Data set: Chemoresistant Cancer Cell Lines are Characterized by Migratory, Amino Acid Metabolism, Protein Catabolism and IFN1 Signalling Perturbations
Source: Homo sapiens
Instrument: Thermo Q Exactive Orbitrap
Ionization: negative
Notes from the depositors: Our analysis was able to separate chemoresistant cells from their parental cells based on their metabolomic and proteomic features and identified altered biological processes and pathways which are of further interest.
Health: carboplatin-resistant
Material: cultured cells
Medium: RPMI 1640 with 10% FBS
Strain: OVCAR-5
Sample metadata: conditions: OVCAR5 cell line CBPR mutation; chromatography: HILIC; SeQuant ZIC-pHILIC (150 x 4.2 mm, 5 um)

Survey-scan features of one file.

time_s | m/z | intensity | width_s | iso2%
471 | 388.6953 | 3.2e5 | 28 | -
472 | 208.0279 | 6.8e5 | 15 | -
472 | 133.9914 | 6.2e5 | 13 | -
472 | 677.3930 | 2.9e5 | 25 | -
473 | 586.3270 | 3.6e5 | 10 | -
474 | 479.1955 | 1.1e6 | 18 | -
474 | 203.8141 | 4.2e5 | 59 | -
475 | 89.0242 | 1.6e6 | 51 | -
475 | 203.0019 | 4.9e5 | 13 | -
475 | 230.1383 | 4.5e5 | 20 | -
476 | 655.3378 | 3.2e5 | 13 | -
477 | 295.7681 | 1.5e6 | 169 | -
477 | 300.7582 | 1.1e6 | 163 | -
477 | 205.7996 | 3.3e5 | 14 | -
477 | 296.7973 | 2.9e5 | 36 | -
478 | 293.7703 | 8.3e5 | 171 | -
481 | 252.0871 | 4.0e5 | 17 | -
481 | 381.2030 | 2.3e5 | 24 | -
482 | 384.7000 | 7.7e5 | 156 | -
482 | 585.2031 | 4.2e5 | 37 | -
482 | 203.8186 | 2.9e5 | 29 | -
482 | 186.8714 | 2.8e5 | 121 | -
482 | 205.7953 | 2.7e5 | 7 | -
482 | 292.7327 | 2.4e5 | 12 | -
483 | 294.7296 | 3.2e5 | 5 | -
484 | 89.0242 | 1.7e6 | 13 | -
484 | 164.0350 | 2.9e5 | 11 | -
486 | 192.0334 | 5.9e5 | 15 | -
486 | 313.7330 | 2.8e5 | 65 | -
486 | 371.2177 | 5.6e5 | 51 | -
487 | 204.0662 | 1.6e6 | 14 | -
487 | 115.0398 | 6.1e5 | 30 | -
487 | 240.0853 | 2.6e5 | 20 | -
489 | 317.9993 | 5.4e5 | 44 | -
489 | 280.0247 | 3.0e5 | 33 | -
491 | 587.2004 | 4.4e5 | 47 | -
491 | 161.0451 | 4.3e5 | 20 | -
493 | 186.0404 | 4.4e5 | 7 | -
496 | 324.0357 | 3.6e5 | 11 | -
496 | 591.3425 | 2.6e5 | 65 | -
498 | 281.0624 | 3.8e5 | 13 | -
500 | 218.0668 | 1.5e6 | 11 | -
500 | 103.0398 | 1.1e6 | 19 | -
500 | 203.7975 | 3.9e5 | 8 | -
501 | 179.0347 | 6.7e5 | 14 | -
502 | 111.0197 | 1.0e6 | 11 | -
502 | 465.1802 | 6.4e5 | 20 | -
502 | 294.7297 | 3.2e5 | 9 | -
502 | 296.7278 | 2.4e5 | 10 | -
503 | 297.7660 | 8.7e5 | 164 | -
506 | 160.0611 | 6.5e5 | 15 | -
506 | 134.0608 | 5.5e5 | 12 | -
506 | 218.5630 | 5.4e5 | 18 | -
506 | 155.0459 | 2.9e5 | 20 | -
507 | 189.0336 | 2.5e6 | 18 | 5
507 | 350.2544 | 2.9e5 | 36 | -
508 | 672.4370 | 5.2e5 | 12 | -
508 | 205.7941 | 3.9e5 | 25 | -
508 | 294.7002 | 2.7e5 | 5 | -
508 | 296.7278 | 2.4e5 | 12 | -
509 | 316.0010 | 6.0e5 | 45 | -
509 | 438.1333 | 5.8e5 | 19 | -
509 | 272.0535 | 2.5e5 | 7 | -
509 | 408.1436 | 2.4e5 | 13 | -
511 | 281.0986 | 1.9e6 | 14 | -
512 | 320.8402 | 2.8e5 | 13 | -
513 | 437.2132 | 1.7e6 | 12 | 13
513 | 222.0966 | 4.7e5 | 15 | -
513 | 207.8634 | 2.3e5 | 8 | -
514 | 205.8653 | 6.2e5 | 27 | -
514 | 170.9967 | 4.2e5 | 33 | -
515 | 239.0762 | 4.4e5 | 12 | -
515 | 139.0068 | 3.2e5 | 44 | -
515 | 282.1019 | 2.5e5 | 11 | -
515 | 221.7889 | 2.5e5 | 21 | -
516 | 371.0317 | 2.7e5 | 19 | -
516 | 89.0242 | 1.9e6 | 36 | -
516 | 407.0074 | 6.3e5 | 17 | -
516 | 369.0334 | 6.0e5 | 18 | -
516 | 307.0432 | 3.3e5 | 17 | -
516 | 583.2746 | 3.0e5 | 11 | -
516 | 725.1926 | 2.7e5 | 18 | -
516 | 369.7271 | 2.4e5 | 20 | -
516 | 220.0896 | 2.3e5 | 12 | -
517 | 630.8602 | 4.9e5 | 13 | -
517 | 130.9385 | 4.8e5 | 10 | -
517 | 153.0522 | 3.7e5 | 14 | -
517 | 348.0522 | 3.5e5 | 9 | -
517 | 503.9543 | 2.9e5 | 20 | -
518 | 539.9302 | 9.6e5 | 15 | 42
518 | 243.0802 | 9.1e5 | 13 | -
518 | 324.0357 | 5.6e5 | 15 | -
518 | 626.8647 | 3.6e5 | 15 | -
518 | 326.0335 | 3.3e5 | 10 | -
518 | 299.7631 | 3.2e5 | 10 | -
518 | 652.4910 | 2.5e5 | 6 | -
519 | 175.0470 | 1.8e6 | 13 | -
519 | 128.9416 | 1.3e6 | 13 | -
519 | 273.1244 | 1.0e6 | 11 | -
519 | 537.9315 | 6.9e5 | 13 | -
519 | 481.0497 | 5.5e5 | 9 | -
519 | 188.0623 | 5.1e5 | 14 | -
519 | 628.8628 | 4.9e5 | 17 | -
519 | 562.1890 | 3.5e5 | 19 | -
519 | 479.1593 | 3.0e5 | 17 | -
519 | 257.8712 | 2.4e5 | 13 | -
520 | 413.0228 | 2.1e6 | 22 | 49
520 | 373.0828 | 9.6e5 | 23 | -
520 | 306.1039 | 4.4e5 | 20 | -
520 | 137.0717 | 4.3e5 | 15 | -
520 | 191.0193 | 4.2e5 | 15 | -
520 | 721.1423 | 4.1e5 | 10 | 56
520 | 448.9993 | 3.6e5 | 17 | -
520 | 501.9560 | 3.0e5 | 15 | -
520 | 346.8037 | 2.6e5 | 7 | -
520 | 98.9666 | 2.4e5 | 26 | -
521 | 405.0101 | 8.4e5 | 15 | -
521 | 117.0343 | 7.9e5 | 15 | -
521 | 310.1104 | 6.4e5 | 15 | -
521 | 803.4369 | 5.9e5 | 18 | -
521 | 325.0428 | 3.7e5 | 18 | -
521 | 263.0982 | 3.1e5 | 18 | -
522 | 414.0971 | 5.5e5 | 12 | -
522 | 280.7951 | 4.5e5 | 125 | -
522 | 205.8056 | 4.3e5 | 7 | -
522 | 294.7993 | 4.0e5 | 37 | -
522 | 203.8081 | 3.3e5 | 8 | -
522 | 195.0328 | 3.0e5 | 11 | -
522 | 294.8199 | 2.8e5 | 22 | -
522 | 473.6310 | 2.7e5 | 15 | -
522 | 457.9658 | 2.5e5 | 8 | -
522 | 257.9944 | 2.5e5 | 13 | -
523 | 196.0725 | 7.6e5 | 15 | -
523 | 581.2771 | 4.4e5 | 16 | -
523 | 307.1699 | 4.2e5 | 6 | -
523 | 88.0120 | 4.0e5 | 11 | -
523 | 273.8397 | 2.4e5 | 11 | -
524 | 392.6979 | 2.7e5 | 19 | -
524 | 475.8311 | 2.7e5 | 13 | -
525 | 473.8338 | 3.4e5 | 15 | -
525 | 242.0123 | 2.4e5 | 18 | -
526 | 203.7969 | 4.0e5 | 25 | -
526 | 294.7006 | 2.7e5 | 5 | -
526 | 117.0555 | 3.7e5 | 32 | -
528 | 205.8578 | 2.8e5 | 7 | -
528 | 203.8596 | 2.7e5 | 7 | -
531 | 133.0504 | 2.5e5 | 17 | -
533 | 144.0299 | 4.1e5 | 18 | -
534 | 203.8026 | 2.4e5 | 6 | -
537 | 288.1086 | 6.3e5 | 16 | -
537 | 232.8511 | 4.2e5 | 30 | -
537 | 408.7017 | 4.0e5 | 14 | -
537 | 147.0660 | 2.7e5 | 21 | -
538 | 205.7924 | 2.7e5 | 7 | -
538 | 294.8204 | 2.6e5 | 7 | -
539 | 317.7709 | 1.4e6 | 15 | -
539 | 319.7692 | 6.4e5 | 14 | -
539 | 137.9078 | 5.4e5 | 14 | -
539 | 296.0994 | 3.9e5 | 13 | -
539 | 235.8404 | 3.7e5 | 14 | -
539 | 404.7051 | 2.8e5 | 15 | -
540 | 146.9081 | 6.9e5 | 15 | -
540 | 392.6627 | 3.1e5 | 30 | -
540 | 248.8191 | 2.4e5 | 24 | -
541 | 228.8385 | 1.4e6 | 14 | -
541 | 226.8404 | 1.4e6 | 14 | -
541 | 315.7729 | 1.0e6 | 13 | -
541 | 237.8386 | 3.6e5 | 12 | -
541 | 148.9062 | 2.8e5 | 15 | -
541 | 246.8041 | 2.6e5 | 16 | -
542 | 144.0663 | 1.9e6 | 13 | -
542 | 205.8670 | 6.7e5 | 13 | -
542 | 205.8116 | 5.7e5 | 159 | -
542 | 406.7032 | 5.3e5 | 15 | -
542 | 194.0455 | 2.6e5 | 14 | -
543 | 161.8843 | 6.7e5 | 22 | -
543 | 203.8141 | 5.0e5 | 96 | -
543 | 178.8656 | 4.3e5 | 22 | -
543 | 196.8318 | 4.3e5 | 17 | -
543 | 394.6601 | 3.6e5 | 35 | -
543 | 218.7928 | 2.8e5 | 19 | -
544 | 250.8166 | 3.6e5 | 21 | -
544 | 194.8338 | 3.4e5 | 21 | -
544 | 203.8081 | 3.0e5 | 12 | -
544 | 230.8362 | 2.9e5 | 17 | -
545 | 290.0127 | 2.5e5 | 16 | -
546 | 141.9204 | 6.5e5 | 19 | -
546 | 190.0716 | 6.0e5 | 17 | -
547 | 176.8674 | 5.5e5 | 24 | -
548 | 98.9335 | 1.9e6 | 11 | -
548 | 303.7302 | 6.0e5 | 58 | -
548 | 230.8530 | 3.8e5 | 25 | -
548 | 143.9185 | 3.7e5 | 17 | -
548 | 259.7822 | 3.0e5 | 14 | -
549 | 159.8866 | 9.7e5 | 24 | -
549 | 167.0574 | 3.1e5 | 77 | -
550 | 185.1053 | 7.6e5 | 28 | -
550 | 137.9536 | 2.5e5 | 56 | -
551 | 288.1562 | 3.0e5 | 56 | -
553 | 100.9854 | 6.5e5 | 169 | -
554 | 142.0506 | 9.1e5 | 14 | -
554 | 205.8162 | 4.3e5 | 146 | -
554 | 203.8665 | 4.1e5 | 9 | -
554 | 205.8059 | 3.4e5 | 7 | -
555 | 190.0176 | 4.7e5 | 15 | -
555 | 231.0438 | 2.7e5 | 16 | -
557 | 216.0872 | 4.5e5 | 29 | -
557 | 191.9836 | 2.6e6 | 13 | -
557 | 618.3527 | 1.5e6 | 14 | -
557 | 200.9839 | 4.5e5 | 10 | -
557 | 169.0979 | 3.2e5 | 13 | -
557 | 487.3049 | 3.1e5 | 11 | -
557 | 298.8820 | 2.3e5 | 13 | -
558 | 209.9496 | 6.9e5 | 11 | -
558 | 287.0316 | 5.7e5 | 10 | -
558 | 563.3104 | 4.9e5 | 15 | -
558 | 307.8480 | 3.0e5 | 14 | -
558 | 289.0303 | 2.5e5 | 10 | -
559 | 193.9818 | 1.2e6 | 14 | -
560 | 311.8433 | 3.6e5 | 11 | -
560 | 116.0715 | 3.5e5 | 27 | -
560 | 110.9756 | 2.9e5 | 12 | -
560 | 300.8800 | 2.8e5 | 12 | -
560 | 231.9761 | 2.7e5 | 16 | -
561 | 211.9474 | 5.0e5 | 11 | -
561 | 309.8461 | 5.0e5 | 12 | -
561 | 294.7992 | 3.9e5 | 15 | -
561 | 202.9820 | 3.1e5 | 9 | -
561 | 206.0464 | 2.4e5 | 29 | -
563 | 96.9353 | 2.6e6 | 5 | -
564 | 168.0497 | 3.1e5 | 47 | -
567 | 203.8537 | 5.2e5 | 172 | -
567 | 161.8843 | 5.1e5 | 29 | -
567 | 205.7995 | 4.0e5 | 14 | -
567 | 203.8024 | 3.9e5 | 11 | -
567 | 205.8578 | 3.7e5 | 15 | -
567 | 203.8596 | 2.9e5 | 18 | -
567 | 294.7097 | 2.4e5 | 14 | -
567 | 103.0398 | 9.7e5 | 21 | -
568 | 214.7976 | 1.9e6 | 47 | -
568 | 204.8381 | 7.9e5 | 167 | -
568 | 203.8693 | 5.1e5 | 7 | -
568 | 144.9752 | 4.7e5 | 66 | -
568 | 205.8670 | 4.3e5 | 14 | -
568 | 89.0346 | 3.1e5 | 5 | -
569 | 143.9187 | 2.4e5 | 9 | -
570 | 196.8317 | 3.8e5 | 12 | -
570 | 196.0281 | 2.7e5 | 15 | -
571 | 216.7951 | 1.1e6 | 49 | -
573 | 205.8054 | 3.3e5 | 9 | -
573 | 203.8080 | 2.9e5 | 9 | -
573 | 292.1404 | 2.4e5 | 16 | -
575 | 616.4055 | 3.2e5 | 11 | -
575 | 612.3958 | 2.5e5 | 10 | -
576 | 257.9594 | 3.8e5 | 14 | -
577 | 244.0043 | 7.0e5 | 11 | -
577 | 391.0710 | 3.6e5 | 11 | -
577 | 111.0197 | 2.9e5 | 12 | -
577 | 261.9698 | 6.4e5 | 14 | -
577 | 305.7279 | 5.0e5 | 76 | -
577 | 263.9674 | 4.8e5 | 11 | -
577 | 231.1233 | 3.4e5 | 13 | -
577 | 355.8218 | 2.6e5 | 12 | -
578 | 188.0560 | 2.3e6 | 15 | -
578 | 174.0986 | 2.1e6 | 13 | -
578 | 740.4939 | 1.4e6 | 21 | -
578 | 323.6937 | 4.1e5 | 16 | -
578 | 433.1396 | 3.8e5 | 17 | -
578 | 217.0825 | 2.7e5 | 15 | -
578 | 116.0351 | 2.6e5 | 14 | -
578 | 352.8997 | 2.3e5 | 7 | -
579 | 246.0019 | 3.3e5 | 12 | -
579 | 147.0448 | 2.8e5 | 11 | -
580 | 355.0353 | 4.6e5 | 10 | -
581 | 587.2007 | 6.1e5 | 19 | -
581 | 189.0594 | 2.4e5 | 15 | -
582 | 357.0339 | 2.6e5 | 8 | -
583 | 585.2032 | 5.5e5 | 17 | -
583 | 187.0591 | 3.6e5 | 7 | -
583 | 103.9987 | 3.0e5 | 20 | -
585 | 580.3706 | 2.0e6 | 15 | -
586 | 301.7322 | 4.2e5 | 37 | -
586 | 321.6959 | 3.2e5 | 34 | -
586 | 245.0773 | 5.2e5 | 14 | -
586 | 187.8575 | 3.4e5 | 12 | -
586 | 229.7903 | 3.2e5 | 22 | -
587 | 212.7998 | 1.4e6 | 47 | -
587 | 581.3738 | 6.2e5 | 15 | -
587 | 806.5383 | 5.9e5 | 13 | -
587 | 249.7816 | 2.6e5 | 11 | -
588 | 374.1200 | 4.2e5 | 11 | -
588 | 254.9505 | 3.3e5 | 8 | -
588 | 190.0095 | 3.0e5 | 8 | -
588 | 89.0463 | 2.8e5 | 9 | -
588 | 437.7520 | 2.7e5 | 12 | -
589 | 229.9285 | 9.6e5 | 14 | -
589 | 639.3775 | 8.1e5 | 19 | -
589 | 252.9524 | 4.9e5 | 13 | -
589 | 322.0006 | 4.7e5 | 11 | -
590 | 89.0119 | 4.5e5 | 5 | -
591 | 89.0333 | 1.4e6 | 3 | -
591 | 89.0140 | 1.1e6 | 7 | -
591 | 296.7803 | 4.0e5 | 12 | -
591 | 221.9466 | 2.6e5 | 12 | -
592 | 128.0222 | 8.1e5 | 8 | -
592 | 323.8317 | 6.0e5 | 15 | -
592 | 470.0219 | 5.2e5 | 14 | -
592 | 187.0972 | 2.9e5 | 41 | -
592 | 123.9063 | 2.9e5 | 16 | -
592 | 221.8114 | 2.9e5 | 28 | -
592 | 221.7889 | 2.6e5 | 24 | -
594 | 327.8269 | 5.3e5 | 15 | -
594 | 370.7808 | 4.8e5 | 25 | -
594 | 176.0713 | 3.7e5 | 25 | -
594 | 258.0795 | 2.7e5 | 24 | -
594 | 311.1192 | 2.4e5 | 5 | -
596 | 128.0246 | 1.8e6 | 15 | -
596 | 346.8215 | 1.2e6 | 35 | -
597 | 761.4570 | 1.7e6 | 10 | -
597 | 146.0456 | 1.4e6 | 16 | -
597 | 89.0118 | 1.3e6 | 7 | -
597 | 221.0118 | 1.1e6 | 4 | -
597 | 457.7166 | 5.2e5 | 29 | -
597 | 203.8684 | 4.8e5 | 12 | -
597 | 371.8163 | 3.7e5 | 17 | -
597 | 409.7915 | 3.5e5 | 11 | -
598 | 261.8854 | 7.3e5 | 22 | -
599 | 455.7180 | 5.8e5 | 30 | -
599 | 357.8197 | 3.5e5 | 18 | -
600 | 259.8871 | 2.5e6 | 35 | -
600 | 89.0476 | 4.2e5 | 12 | -
600 | 186.0533 | 4.0e5 | 10 | -
600 | 207.9589 | 3.5e5 | 14 | -
600 | 92.0674 | 2.4e5 | 25 | -
601 | 286.9377 | 6.1e5 | 25 | -
601 | 509.7737 | 4.7e5 | 11 | -
601 | 355.8220 | 3.2e5 | 10 | -
602 | 366.7853 | 2.2e6 | 28 | -
602 | 333.9066 | 8.6e5 | 15 | -
602 | 373.8146 | 5.2e5 | 22 | -
603 | 279.8509 | 1.9e6 | 18 | -
603 | 364.7875 | 1.3e6 | 25 | -
603 | 115.0202 | 1.2e6 | 28 | -
603 | 323.6941 | 3.6e5 | 10 | -
604 | 330.7305 | 2.5e6 | 11 | -
604 | 261.7742 | 1.8e6 | 12 | -
604 | 348.8197 | 1.6e6 | 36 | -
604 | 334.9224 | 1.3e6 | 10 | -
604 | 128.0188 | 1.3e6 | 12 | -
604 | 368.7834 | 1.1e6 | 33 | -
604 | 422.8391 | 1.1e6 | 15 | -
604 | 162.8861 | 9.0e5 | 14 | -
604 | 164.8838 | 7.5e5 | 14 | -
604 | 219.0772 | 5.8e5 | 10 | -
604 | 331.9277 | 4.8e5 | 11 | -
604 | 192.8914 | 4.8e5 | 18 | -
604 | 251.8187 | 4.8e5 | 15 | -
604 | 282.8841 | 4.0e5 | 23 | -
604 | 94.9198 | 3.8e5 | 9 | -
604 | 284.8828 | 3.5e5 | 10 | -
604 | 114.0240 | 3.2e5 | 16 | -
605 | 257.8890 | 2.6e6 | 35 | -
605 | 420.8405 | 2.4e6 | 13 | -
605 | 332.9256 | 1.8e6 | 9 | -
605 | 266.8893 | 1.7e6 | 26 | -
605 | 211.7920 | 1.1e6 | 10 | -
605 | 332.7281 | 1.1e6 | 10 | -
605 | 189.0460 | 1.1e6 | 20 | -
605 | 87.0085 | 1.0e6 | 23 | -
605 | 284.9400 | 8.7e5 | 20 | -
605 | 253.8166 | 7.3e5 | 15 | -
605 | 161.8782 | 5.5e5 | 13 | -
605 | 319.7669 | 4.6e5 | 13 | -
605 | 301.7666 | 4.5e5 | 12 | -
606 | 89.0164 | 2.5e6 | 5 | -
606 | 179.9550 | 2.1e6 | 24 | -
606 | 268.8875 | 1.8e6 | 25 | -
606 | 259.7766 | 1.2e6 | 12 | -
606 | 278.7506 | 1.2e6 | 15 | -
606 | 234.8292 | 1.1e6 | 13 | -
606 | 103.0398 | 9.6e5 | 14 | -
606 | 146.9511 | 6.3e5 | 10 | -
606 | 188.9201 | 3.7e5 | 25 | -
606 | 89.0336 | 2.6e6 | 13 | -
606 | 326.7351 | 1.9e6 | 12 | -
606 | 418.8425 | 1.9e6 | 14 | -
606 | 144.9542 | 1.5e6 | 12 | -
606 | 282.7457 | 1.4e6 | 16 | -
606 | 263.7718 | 1.1e6 | 9 | -
606 | 215.7874 | 8.8e5 | 15 | -
606 | 168.9563 | 7.9e5 | 18 | -
606 | 357.8205 | 4.6e5 | 5 | -
606 | 170.9546 | 3.0e5 | 7 | -
607 | 271.7825 | 1.2e6 | 16 | -
607 | 294.0413 | 4.2e5 | 14 | -
608 | 280.7482 | 1.8e6 | 17 | -
608 | 213.7897 | 1.5e6 | 14 | -
608 | 269.7851 | 8.9e5 | 15 | -
608 | 284.7432 | 6.7e5 | 14 | -
608 | 273.7804 | 6.7e5 | 15 | -
